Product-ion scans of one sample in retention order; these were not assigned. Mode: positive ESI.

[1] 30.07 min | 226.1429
strong (>30%): 209.165
medium (5-30%): 100.112 102.985 120.024 199.087 218.170
weak (<5%): 60.914 64.001 77.011 84.984 94.076 105.935 118.144 166.816 171.850 176.960 182.061 200.071 209.136 210.149 224.130

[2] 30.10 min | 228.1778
strong (>30%): 210.168
medium (5-30%): 120.024 219.174
weak (<5%): 53.982 54.082 54.943 63.056 66.098 81.023 100.112 101.115 102.985 105.935 108.100 137.956 164.145 165.976 172.215 189.197 202.225 202.889 204.933

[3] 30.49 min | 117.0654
strong (>30%): 52.951 55.922 60.951 66.001 76.039 87.968 88.999 102.985 105.935 111.115

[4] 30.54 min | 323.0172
strong (>30%): 304.024 323.019
medium (5-30%): 251.034 295.024 305.028
weak (<5%): 175.002 196.133 223.039 226.192 276.168 279.029

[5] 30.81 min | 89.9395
strong (>30%): 77.999 78.999 82.996 87.004
medium (5-30%): 53.045 68.993 70.908 70.970 71.906 83.997 88.004

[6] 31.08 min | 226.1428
strong (>30%): 209.165
medium (5-30%): 100.112 102.985 120.024 186.173
weak (<5%): 54.049 72.002 79.916 90.887 98.881 128.934 133.966 151.138 151.151 156.028 159.079 161.124 176.097 179.107 180.885 199.087 210.149

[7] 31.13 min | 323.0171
strong (>30%): 304.024 323.019
medium (5-30%): 251.034 295.024 305.028
weak (<5%): 175.002 196.133 223.039

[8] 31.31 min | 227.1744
strong (>30%): 210.168
medium (5-30%): 120.024 164.145
weak (<5%): 54.024 65.907 77.995 87.934 97.901 100.025 100.112 101.115 102.985 105.935 105.939 109.022 120.964 123.986 127.071 144.138 160.199 165.849 186.172

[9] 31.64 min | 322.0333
strong (>30%): 304.024
medium (5-30%): 322.035
weak (<5%): 175.002 303.040

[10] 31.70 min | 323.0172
strong (>30%): 304.025 323.019
medium (5-30%): 251.034 295.024 305.028
weak (<5%): 175.003 196.133 223.039 306.145

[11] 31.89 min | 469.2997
strong (>30%): 337.213 354.239 451.328
medium (5-30%): 336.229 433.318 451.293 452.276
weak (<5%): 210.149 227.176 342.239 355.223 358.234 434.266 469.303

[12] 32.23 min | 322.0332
strong (>30%): 304.024
medium (5-30%): 322.035
weak (<5%): 175.003 303.040

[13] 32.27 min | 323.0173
strong (>30%): 304.025 323.019
medium (5-30%): 251.034 295.024
weak (<5%): 175.003 196.133 223.039 305.028

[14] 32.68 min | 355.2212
strong (>30%): 114.091 224.128 225.131 242.139 243.142 338.216
medium (5-30%): 115.095 120.024 209.165 210.149 211.152 212.156 229.163 240.124 267.000 267.998 285.009 286.009 339.218
weak (<5%): 102.985 211.171 227.176

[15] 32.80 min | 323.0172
strong (>30%): 323.019
medium (5-30%): 251.034 295.024 304.024
weak (<5%): 175.003 196.133 223.039 305.028 305.186

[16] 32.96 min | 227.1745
strong (>30%): 164.145 210.168
medium (5-30%): 100.112 120.024
weak (<5%): 54.905 59.946 66.023 66.952 77.102 101.115 102.985 104.023 110.060 111.044 115.038 117.139 136.056 178.000 200.007 210.148 211.153 214.181

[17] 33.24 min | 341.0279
strong (>30%): 210.149 276.728 277.230 322.249 323.197 331.254
medium (5-30%): 196.133 209.165 214.144 227.176 228.160 241.155 242.139 322.035 323.019 323.038 323.234 323.253 324.156 324.181 324.987 331.756

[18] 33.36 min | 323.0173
strong (>30%): 323.019
medium (5-30%): 251.034 295.024 304.025
weak (<5%): 175.003 223.039 305.028

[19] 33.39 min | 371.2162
strong (>30%): 240.123 337.212 354.239 355.223
medium (5-30%): 114.092 241.127 242.139 244.202 255.171 336.228 353.208
weak (<5%): 222.112 224.128 226.160 227.175 228.123 241.155 243.142 245.186 344.254 353.255 354.196

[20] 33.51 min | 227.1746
strong (>30%): 210.168
medium (5-30%): 120.023 164.145
weak (<5%): 71.881 86.992 96.044 100.112 101.115 102.985 117.138 128.072 141.949 160.061 205.086

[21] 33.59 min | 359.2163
strong (>30%): 114.091 228.123 242.139 243.142
medium (5-30%): 115.095 224.128 225.132 229.127 341.207 342.211
weak (<5%): 100.076 102.985 120.024 192.102 193.106 206.117 207.121 210.113 211.116 314.223 315.207 332.233

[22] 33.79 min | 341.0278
strong (>30%): 210.149 227.176 244.202 276.728 277.230 331.255
medium (5-30%): 209.165 228.160 322.035 322.249 323.019 323.197 324.987 331.756
weak (<5%): 211.153 245.206 267.723 294.040 312.051 322.072 323.038 323.253

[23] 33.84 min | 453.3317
strong (>30%): 355.243 356.245 435.333
medium (5-30%): 209.165 210.149 226.192 336.229 337.213 338.216 354.239
weak (<5%): 207.149 210.169 211.152 227.176 228.160 337.230 339.219 343.307 417.323 425.321 434.321 436.282

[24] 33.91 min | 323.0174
strong (>30%): 323.019
medium (5-30%): 251.034 295.024 304.025
weak (<5%): 175.003 223.039 305.028

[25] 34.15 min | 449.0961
strong (>30%): 354.239 371.266 431.088
medium (5-30%): 205.134 209.165 225.160 305.223 322.249 336.228 337.213 352.224 431.302 432.150 432.286
weak (<5%): 208.133 210.149 244.202 321.265 380.256 414.276 430.290 430.926

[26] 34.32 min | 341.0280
strong (>30%): 276.728 322.249 331.254
medium (5-30%): 209.165 210.149 227.176 228.160 244.202 277.229 309.164 322.035 323.019 323.197 331.756
weak (<5%): 211.152 224.128 242.139 243.142 267.723 323.037 323.253 324.987

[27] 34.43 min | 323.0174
strong (>30%): 323.019
medium (5-30%): 251.034 295.024 304.025
weak (<5%): 175.003 223.039 305.028

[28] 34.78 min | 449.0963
strong (>30%): 225.160 322.249 352.224 354.239 371.266 431.087 431.302
medium (5-30%): 205.134 208.133 305.223 336.228 337.213 414.276 432.084 432.286
weak (<5%): 209.165 210.149 227.176 244.202 304.239 430.290 432.252

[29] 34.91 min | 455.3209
strong (>30%): 436.337 437.340
medium (5-30%): 209.165 210.168 226.192 227.195 336.228 337.232 338.234 418.326
weak (<5%): 210.149 211.152 211.172 327.283 338.218 344.311 419.329 435.333

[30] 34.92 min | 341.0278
strong (>30%): 276.728 277.230 323.197 331.254
medium (5-30%): 210.149 227.176 228.160 309.181 322.249 323.019 324.987 331.756
weak (<5%): 196.133 209.165 211.153 267.723 277.731 322.035 322.211 323.038 323.252 332.258

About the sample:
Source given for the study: environmental samples
MS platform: LTQ Orbitrap Velos Pro
This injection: health: hydraulic fracturing impacted; microcosm type: abiotic; setting: Alex Branch stream; time: day 0; treatment: DBNPA biocide; material: stream water
Dataset: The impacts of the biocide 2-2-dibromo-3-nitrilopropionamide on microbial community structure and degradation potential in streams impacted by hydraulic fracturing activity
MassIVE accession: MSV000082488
